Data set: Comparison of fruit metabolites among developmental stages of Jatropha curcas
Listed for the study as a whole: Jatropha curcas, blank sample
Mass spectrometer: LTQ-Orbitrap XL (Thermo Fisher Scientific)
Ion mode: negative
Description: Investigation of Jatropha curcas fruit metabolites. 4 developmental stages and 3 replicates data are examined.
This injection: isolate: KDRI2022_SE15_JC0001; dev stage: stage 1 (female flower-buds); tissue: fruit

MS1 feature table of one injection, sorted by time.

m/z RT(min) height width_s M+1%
395.093 7.28 1.8e5 8 -
313.077 7.28 1.8e5 25 -
218.030 7.30 2.2e5 10 -
261.072 7.30 1.8e5 10 -
188.056 7.39 3.9e5 14 -
322.077 7.39 2.6e5 15 -
316.991 7.44 3.5e5 17 11
426.021 7.44 2.8e5 53 -
325.077 7.44 1.9e5 37 -
337.040 7.44 1.8e5 14 18
279.035 7.44 1.8e5 17 -
239.077 7.47 3.5e5 44 -
103.004 7.47 3.4e5 17 -
260.965 7.50 2.8e5 38 -
237.025 7.50 2.5e5 27 -
306.989 7.64 1.7e5 51 -
429.124 7.70 1.4e5 36 -
964.343 7.73 2.4e5 53 45
748.412 7.73 1.9e5 49 -
133.016 7.81 6.4e5 10 -
963.339 7.81 6.3e5 54 -
747.409 7.81 5.1e5 49 -
289.017 7.81 3.8e5 48 -
290.993 7.84 2.0e5 32 -
476.968 7.84 1.8e5 48 -
133.017 7.93 1.9e5 17 -
216.975 7.99 1.4e5 21 -
193.035 8.04 2.8e5 122 -
281.087 8.07 1.7e5 19 -
374.996 8.10 1.8e5 23 -
438.096 8.13 2.0e5 41 -
927.280 8.16 2.2e5 21 40
157.025 8.19 1.4e5 28 -
337.040 8.25 1.7e5 32 14
875.324 8.31 5.1e5 49 40
659.393 8.31 4.1e5 51 -
1145.683 8.31 4.0e5 47 67
742.066 8.31 4.0e5 21 22
568.070 8.34 6.7e5 42 21
173.045 8.34 6.4e5 32 8
